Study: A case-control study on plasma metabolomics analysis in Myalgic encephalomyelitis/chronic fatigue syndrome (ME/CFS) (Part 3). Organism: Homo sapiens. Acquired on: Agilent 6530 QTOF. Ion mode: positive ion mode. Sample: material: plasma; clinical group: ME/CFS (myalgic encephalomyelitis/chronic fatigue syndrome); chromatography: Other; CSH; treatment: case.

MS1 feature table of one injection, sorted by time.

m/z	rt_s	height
454.294	92	4.0e3
128.103	92	2.3e3
547.928	92	3.8e3
222.114	92	3.0e3
253.236	93	4.0e3
133.141	93	2.6e3
562.944	93	2.5e3
383.320	93	2.3e3
275.275	93	6.9e3
146.152	93	2.3e3
301.292	93	2.1e3
258.101	94	4.0e3
179.123	94	2.4e3
350.300	94	7.0e3
135.082	94	5.7e3
480.334	94	4.1e3
153.133	94	2.2e3
189.111	94	2.2e3
898.611	95	5.0e3
490.337	95	2.7e3
329.163	95	2.7e3
942.640	95	2.4e3
447.268	95	2.4e3
348.311	95	2.4e3
854.580	95	6.0e3
390.280	95	2.7e3
367.271	95	2.2e3
178.121	96	7.0e3
241.221	96	5.8e3
212.191	96	5.2e3
255.231	96	4.8e3
253.240	96	4.3e3
504.347	96	3.6e3
170.121	96	2.8e3
458.335	96	2.2e3
239.148	96	3.8e3
532.904	96	3.4e3
566.949	96	2.1e3
255.234	97	5.6e3
163.097	97	2.3e3
360.254	98	4.4e3
258.098	98	4.4e3
231.142	98	2.3e3
415.221	98	2.2e3
168.114	99	2.3e3
267.251	99	2.2e3
332.330	99	7.3e3
130.101	99	3.0e3
272.148	99	2.8e3
125.095	100	7.4e3
414.319	100	6.3e3
281.244	100	3.1e3
370.297	100	2.5e3
628.315	100	2.2e3
330.240	100	4.3e3
343.293	100	2.9e3
695.144	101	4.0e3
226.213	101	7.0e3
214.089	101	3.5e3
135.084	102	4.6e3
167.100	102	3.3e3
200.075	102	5.1e3
228.106	102	4.1e3
351.303	102	2.6e3
566.941	102	2.6e3
357.345	103	5.1e3
331.282	103	4.9e3
374.308	103	2.8e3
380.279	103	3.2e3
367.262	103	2.2e3
258.099	104	4.8e3
255.231	104	4.3e3
224.125	104	2.3e3
270.022	104	2.3e3
302.141	104	2.4e3
125.090	105	6.2e3
214.191	105	2.8e3
228.205	105	2.6e3
391.285	105	3.0e3
120.095	105	2.9e3
226.209	106	4.8e3
280.164	106	4.7e3
128.107	106	2.5e3
330.335	106	2.1e3
482.362	106	4.8e3
272.261	106	4.7e3
253.239	106	4.3e3
239.149	106	4.0e3
380.276	106	3.4e3
276.201	106	3.2e3
222.117	107	2.8e3
308.207	107	2.4e3
290.269	107	2.1e3
347.247	107	3.0e3
351.298	107	2.9e3
367.269	107	2.9e3
346.244	107	4.1e3
281.248	107	3.1e3
390.280	108	2.5e3
126.091	108	2.5e3
303.307	109	7.1e3
135.082	109	5.1e3
214.089	109	4.0e3
253.236	109	3.4e3
348.309	109	2.9e3
162.119	109	3.9e3
222.120	109	2.5e3
228.208	110	3.3e3
240.226	110	3.2e3
551.928	110	2.7e3
523.881	110	2.5e3
258.099	110	4.9e3
532.338	110	4.2e3
152.052	110	3.8e3
616.312	110	3.5e3
168.115	110	2.6e3
693.181	110	2.4e3
219.205	110	2.3e3
648.466	110	2.1e3
599.243	111	6.8e3
139.122	111	5.0e3
695.153	111	4.3e3
136.072	111	3.0e3
316.284	111	2.2e3
547.923	111	5.0e3
299.257	111	3.1e3
330.331	111	2.3e3
125.094	112	6.6e3
253.239	112	4.9e3
197.169	112	2.5e3
228.203	112	3.4e3
748.041	112	2.3e3
560.416	112	2.2e3
748.029	113	2.3e3
545.927	113	2.1e3
338.093	113	3.7e3
367.263	113	2.6e3
304.300	114	5.4e3
228.103	114	3.2e3
663.450	114	2.2e3
162.116	114	2.7e3
302.150	114	2.5e3
250.987	115	8.1e3
331.285	115	4.7e3
272.269	115	3.4e3
391.280	115	2.4e3
222.112	115	2.3e3
442.203	115	3.9e3
556.439	115	3.6e3
351.301	115	3.3e3
312.148	115	2.8e3
508.374	116	4.3e3
468.389	116	5.0e3
239.151	116	3.8e3
348.302	116	2.9e3
523.879	116	2.2e3
212.195	117	6.6e3
424.362	117	5.6e3
167.016	117	2.4e3
336.322	117	9.5e3
241.218	117	5.4e3
695.145	117	4.1e3
398.371	117	3.3e3
240.228	117	2.8e3
783.492	117	2.2e3
272.259	118	4.3e3
372.345	118	3.7e3
256.177	118	2.3e3
242.121	118	5.6e3
391.285	118	3.0e3
218.125	118	2.4e3
255.234	119	4.7e3
351.308	119	2.9e3
136.068	119	2.6e3
125.096	119	7.3e3
272.264	119	3.8e3
217.109	119	2.2e3
237.168	119	2.2e3
151.097	120	4.1e3
146.980	120	3.4e3
331.280	120	4.8e3
426.199	121	2.8e3
153.136	121	2.5e3
214.089	121	3.9e3
228.209	121	3.4e3
151.093	122	3.7e3
179.123	122	2.8e3
231.140	122	2.2e3
463.129	123	3.9e3
299.255	123	2.4e3
173.080	124	2.3e3
535.910	124	4.0e3
562.950	124	3.9e3
231.136	124	2.2e3
352.317	125	6.5e3
272.260	125	3.8e3
566.944	125	2.8e3
301.287	125	2.4e3
323.196	125	6.1e3
331.284	125	4.9e3
138.123	125	4.5e3
439.425	125	2.9e3
130.102	126	3.8e3
391.281	126	2.9e3
217.107	126	2.2e3
166.096	126	6.5e3
380.280	126	4.4e3
240.226	126	3.3e3
290.264	126	2.2e3
426.204	127	2.5e3
281.253	127	2.4e3
140.080	127	2.2e3
272.270	127	4.3e3
255.229	127	3.9e3
272.148	128	2.2e3
206.089	128	2.8e3
246.239	128	2.7e3
383.328	128	2.4e3
153.135	128	2.3e3
428.372	129	6.6e3
237.170	129	2.8e3
173.077	129	2.3e3
125.093	129	7.5e3
167.101	129	3.0e3
367.269	129	2.6e3
167.013	129	2.6e3
168.118	129	2.3e3
136.067	130	2.3e3
430.387	130	2.6e3
449.318	130	2.5e3
406.245	130	2.3e3
267.254	131	2.4e3
218.128	131	2.1e3
258.099	131	5.8e3
783.501	131	2.4e3
348.301	132	3.6e3
196.134	132	2.8e3
255.233	132	4.8e3
272.259	132	4.5e3
162.116	132	4.3e3
348.290	132	3.3e3
474.341	133	3.6e3
338.089	133	3.0e3
125.988	133	2.9e3
146.154	134	2.4e3
302.143	134	2.6e3
430.382	134	2.6e3
613.260	135	5.2e3
138.905	136	2.3e3
500.321	136	2.4e3
125.096	137	8.2e3
205.188	137	3.5e3
276.203	137	2.9e3
546.363	137	2.5e3
231.141	137	2.1e3
560.953	137	2.1e3
200.074	137	5.9e3
283.261	137	4.5e3
308.205	137	2.8e3
520.886	137	2.3e3
237.171	138	2.3e3
482.323	138	2.7e3
128.106	139	2.5e3
246.243	139	2.3e3
214.091	139	3.9e3
570.456	139	3.0e3
464.324	140	4.2e3
391.282	140	3.0e3
120.092	140	2.5e3
387.279	141	5.6e3
482.401	141	6.4e3
386.270	141	5.2e3
299.258	141	2.6e3
438.376	142	7.1e3
246.239	142	2.7e3
426.199	142	3.3e3
390.297	142	3.1e3
242.225	142	2.5e3
241.220	143	6.9e3
394.351	143	6.8e3
650.436	143	4.9e3
228.207	143	4.6e3
360.360	143	3.6e3
367.265	143	3.0e3
302.145	143	2.2e3
197.169	143	2.1e3
242.119	143	4.7e3
283.262	143	3.8e3
351.307	143	3.8e3
178.118	144	4.3e3
255.231	144	4.8e3
301.286	144	2.4e3
533.900	144	2.3e3
424.263	145	3.4e3
330.336	145	2.1e3
358.367	147	3.3e3
165.113	147	5.5e3
267.253	147	2.8e3
276.200	147	2.6e3
560.945	147	2.4e3
151.096	148	4.2e3
214.194	148	2.4e3
200.073	148	5.6e3
348.307	148	3.6e3
428.372	149	5.5e3
255.226	149	4.9e3
430.378	149	2.6e3
276.196	149	3.3e3
125.099	150	8.4e3
161.078	150	2.5e3
533.906	150	2.4e3
259.106	150	2.3e3
136.068	150	2.8e3
228.105	151	4.6e3
218.121	151	2.2e3
283.261	152	4.3e3
167.103	152	2.7e3
206.094	152	2.6e3
219.205	152	2.2e3
197.168	152	2.1e3
275.276	153	6.7e3
272.259	153	4.3e3
146.980	153	2.5e3
520.886	153	2.4e3
346.274	153	7.2e3
544.922	153	2.7e3
533.900	153	2.2e3
282.276	155	6.4e3
272.264	155	4.3e3
138.123	155	4.3e3
355.342	155	3.2e3
237.174	155	3.1e3
144.113	155	2.8e3
347.259	155	2.4e3
166.100	155	6.8e3
200.075	155	5.4e3
228.204	155	3.7e3
398.371	156	6.0e3
283.265	156	4.0e3
441.439	156	6.5e3
336.323	156	3.8e3
312.360	157	7.4e3
391.286	157	3.8e3
206.096	157	2.2e3
464.341	157	3.5e3
205.187	157	2.6e3
674.463	158	2.6e3
301.288	158	2.4e3
453.228	158	5.8e3
214.191	158	3.0e3
455.448	159	2.4e3
378.220	159	8.7e3
157.118	159	2.9e3
748.038	159	2.2e3
167.017	159	2.2e3
695.145	160	4.5e3
348.309	160	6.5e3
376.332	160	3.0e3
313.269	160	2.6e3
167.106	160	2.2e3
510.391	161	2.2e3
544.919	162	2.6e3
381.287	162	2.5e3
714.469	162	3.6e3
302.144	162	3.2e3
382.306	162	2.9e3
146.980	162	2.2e3
242.123	163	3.9e3
391.281	163	3.5e3
162.116	163	2.9e3
383.323	163	2.9e3
197.177	163	2.6e3
357.302	163	2.6e3
469.411	163	2.4e3
228.106	163	4.0e3
440.215	163	2.9e3
628.496	163	2.2e3
148.955	163	2.1e3
151.096	164	4.4e3
255.232	164	5.8e3
250.988	164	5.6e3
584.468	164	2.7e3
214.094	164	2.7e3
441.334	164	2.1e3
162.111	165	2.4e3
498.416	165	2.2e3
125.103	165	9.0e3
414.321	165	8.6e3
272.261	165	3.9e3
276.198	165	3.0e3
283.262	166	3.5e3
237.170	166	2.7e3
308.210	166	2.4e3
166.099	167	6.7e3
338.093	167	3.8e3
133.141	167	3.8e3
496.418	167	3.5e3
426.198	167	2.8e3
242.120	167	4.9e3
400.375	167	4.3e3
